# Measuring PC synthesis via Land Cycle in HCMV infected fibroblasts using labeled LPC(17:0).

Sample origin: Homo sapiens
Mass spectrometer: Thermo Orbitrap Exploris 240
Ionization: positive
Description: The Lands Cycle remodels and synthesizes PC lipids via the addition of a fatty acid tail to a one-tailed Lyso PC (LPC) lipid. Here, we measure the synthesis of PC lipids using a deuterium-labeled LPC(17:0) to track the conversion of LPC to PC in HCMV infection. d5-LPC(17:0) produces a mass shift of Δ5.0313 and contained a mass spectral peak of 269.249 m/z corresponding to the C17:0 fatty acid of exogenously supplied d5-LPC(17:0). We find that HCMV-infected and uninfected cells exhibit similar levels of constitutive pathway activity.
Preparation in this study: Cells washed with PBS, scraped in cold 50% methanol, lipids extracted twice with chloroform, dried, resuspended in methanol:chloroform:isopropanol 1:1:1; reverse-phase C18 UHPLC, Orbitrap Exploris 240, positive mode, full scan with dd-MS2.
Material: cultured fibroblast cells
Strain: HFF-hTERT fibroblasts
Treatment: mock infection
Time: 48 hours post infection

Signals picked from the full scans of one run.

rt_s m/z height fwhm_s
1082 461.3090 6.9e4 166
1082 895.7563 6.4e4 56
1082 371.3155 6.3e4 203
1082 835.2374 5.1e4 137
1083 678.3631 6.6e4 111
1083 506.3111 6.3e4 81
1083 443.2313 6.0e4 101
1084 419.2621 1.6e5 480
1085 431.2428 7.4e4 195
1086 410.3475 9.3e4 102
1086 954.8471 5.4e4 181
1088 410.1655 5.4e4 59
1090 720.4101 7.3e4 188
1091 485.2725 2.0e5 494
1091 532.4479 5.4e4 119
1091 447.3468 5.3e4 165
1094 502.3526 3.6e5 449
1094 437.2726 2.5e5 448
1094 904.8319 7.3e4 28
1094 565.4345 5.4e4 16
1095 516.3319 1.0e5 327
1095 642.3422 9.1e4 282
1095 401.1844 6.1e4 29
1095 573.4916 5.5e4 29
1095 878.8161 6.5e4 24
1100 465.2676 5.6e4 277
1107 251.1641 1.6e5 618
1109 460.3057 1.8e5 443
1112 491.2310 5.1e4 279
1113 660.3528 8.3e4 188
1116 426.3425 6.3e4 63
1123 551.3562 9.2e4 49
1123 442.2951 9.0e4 347
1126 454.3738 1.1e5 315
1129 824.7692 5.7e4 25
1130 258.2701 8.0e4 58
1132 419.2428 1.8e5 512
1135 488.3006 8.3e4 137
1136 878.8165 6.2e4 76
1137 478.3890 5.6e5 475
1137 904.8319 6.7e4 34
1137 440.3581 1.3e5 325
1138 396.3472 5.9e4 98
1140 393.2912 9.2e4 307
1143 405.2101 8.4e4 185
1143 364.1601 5.3e4 11
1143 970.8784 5.0e4 13
1144 548.3581 9.4e4 215
1150 962.9084 5.3e4 25
1164 968.8628 5.2e4 28
1169 529.4140 6.4e4 49
1170 722.5267 5.1e4 30
1171 904.8320 5.8e4 18
1173 768.7065 6.1e4 7
1176 559.4932 5.3e4 57
1179 962.9092 5.1e4 15
1184 335.2791 8.9e4 336
1186 401.1845 5.8e4 56
1188 499.1833 6.1e4 7
1191 349.2948 7.3e4 21
1193 520.4359 1.2e5 295
1193 399.3379 5.1e4 58
1197 988.9238 5.2e4 60
1199 536.1652 8.1e4 7
1204 611.4133 5.9e4 52
1206 258.2701 8.0e4 89
1207 228.2321 5.4e4 69
1211 341.3049 5.1e4 40
1222 380.3522 9.4e4 383
1222 451.3611 9.2e4 192
1225 507.3655 9.8e4 183
1228 904.8318 6.4e4 12
1241 357.3183 8.6e4 252
1244 762.4567 5.6e4 94
1246 414.2695 2.5e5 587
1269 379.0137 5.3e4 100
1270 513.8425 1.3e5 81
1276 341.1747 5.5e4 72
1278 399.3662 8.5e4 290
1281 285.1539 5.3e4 59
1290 401.1845 6.1e4 89
1303 942.8473 5.2e4 52
1304 573.4400 7.3e4 349
1305 593.4658 5.1e4 86
1308 474.0711 1.6e5 230
1308 786.6001 4.6e5 4
1308 779.6315 4.4e5 4
1308 746.5695 3.9e5 2
1308 765.6157 3.3e5 4
1308 772.5845 2.7e5 6
1308 788.6168 2.4e5 6
1308 758.5690 2.3e5 4
1308 542.4261 2.0e5 350
1308 274.2740 1.7e5 394
1308 813.6837 1.2e5 6
1308 602.4473 9.8e4 90
1308 484.2751 8.5e4 205
1308 512.3370 6.4e4 14
1308 690.4993 5.6e4 70
1309 535.3968 4.1e5 614
1309 572.4366 2.5e5 332
1309 616.4627 2.3e5 421
1309 750.5579 2.2e5 7
1309 528.4107 2.2e5 363
1309 586.4524 2.0e5 350
1309 660.4890 1.9e5 26
1309 469.2196 1.9e5 433
1309 630.4784 1.8e5 312
1309 674.5044 1.6e5 29
1309 498.3999 1.5e5 375
1309 675.5528 1.4e5 476
1309 520.3329 1.3e5 5
1309 558.4210 1.2e5 201
1309 903.7405 1.1e5 8
1309 904.8316 1.1e5 4
1309 704.5150 1.1e5 26
1309 878.8171 1.1e5 7
1309 881.7561 1.0e5 7
1309 718.5305 1.0e5 49
1309 514.3949 1.0e5 30
1309 908.7746 9.0e4 7
1309 907.7718 8.9e4 7
1309 613.5147 8.1e4 8
1309 902.7277 7.8e4 5
1309 921.7300 7.7e4 11
1309 962.9092 7.6e4 14
1309 646.4733 7.6e4 25
1309 517.2195 7.5e4 14
1309 906.7590 7.3e4 8
1309 310.0085 7.1e4 17
1309 476.3067 7.1e4 6
1309 722.5268 7.0e4 5
1309 766.5802 6.6e4 7
1309 923.7457 6.4e4 8
1309 685.4351 6.3e4 18
1309 641.5459 6.2e4 8
1309 935.8818 6.0e4 13
1309 543.3403 5.9e4 7
1309 1068.6452 5.9e4 3
1309 944.8629 5.9e4 62
1309 748.5410 5.8e4 12
1309 876.5305 5.8e4 5
1309 972.8950 5.4e4 7
1309 495.2717 5.4e4 18
1309 482.4285 5.2e4 5
1309 452.3218 5.1e4 31
1310 564.3590 1.9e5 4
1310 409.1621 1.5e5 469
1310 295.9565 1.2e5 19
1310 435.3217 9.9e4 11
1310 445.2697 9.4e4 7
1310 585.4839 9.2e4 8
1310 446.2902 9.0e4 9
1310 565.3534 8.2e4 6
1310 920.5560 7.8e4 5
1310 580.4057 7.3e4 18
1310 425.1362 7.0e4 19
1310 663.4958 6.7e4 13
1310 917.6982 5.9e4 7
1310 455.1677 5.4e4 10
1310 1024.6196 5.0e4 4
1311 445.2333 2.1e5 7
1311 363.1566 1.8e5 559
1311 551.3710 1.6e5 15
1311 608.3853 1.6e5 4
1311 209.2012 1.1e5 9
1311 587.3664 1.0e5 5
1311 608.4370 1.0e5 14
1311 470.3687 9.0e4 26
1311 639.3977 7.4e4 2
1311 964.5827 7.1e4 5
1311 919.7142 6.6e4 8
1311 491.3090 6.1e4 4
1311 880.7432 5.7e4 20
1311 557.4525 5.2e4 11
1311 513.3221 5.1e4 5
1311 897.7296 5.1e4 9
1311 691.5268 5.1e4 22
1312 635.4648 1.5e5 12
1312 397.1412 1.2e5 40
1312 652.4114 9.0e4 4
1312 609.3792 8.3e4 6
1312 505.1987 7.9e4 35
1312 696.4373 7.0e4 5
1312 631.3925 6.4e4 9
1312 535.3353 5.1e4 11
1313 661.4107 6.0e4 6
1313 278.2453 2.8e5 229
1313 579.4022 2.2e5 16
1313 379.1307 2.0e5 21
1313 607.4336 1.8e5 16
1313 306.2766 1.7e5 183
1313 439.1882 1.0e5 19
1313 457.1987 6.5e4 24
1313 487.1881 6.0e4 15
1313 893.6983 5.2e4 16
1314 579.3615 6.1e4 6
1315 497.3817 9.8e4 11
1315 288.9219 8.9e4 27
1315 447.9040 5.3e4 15
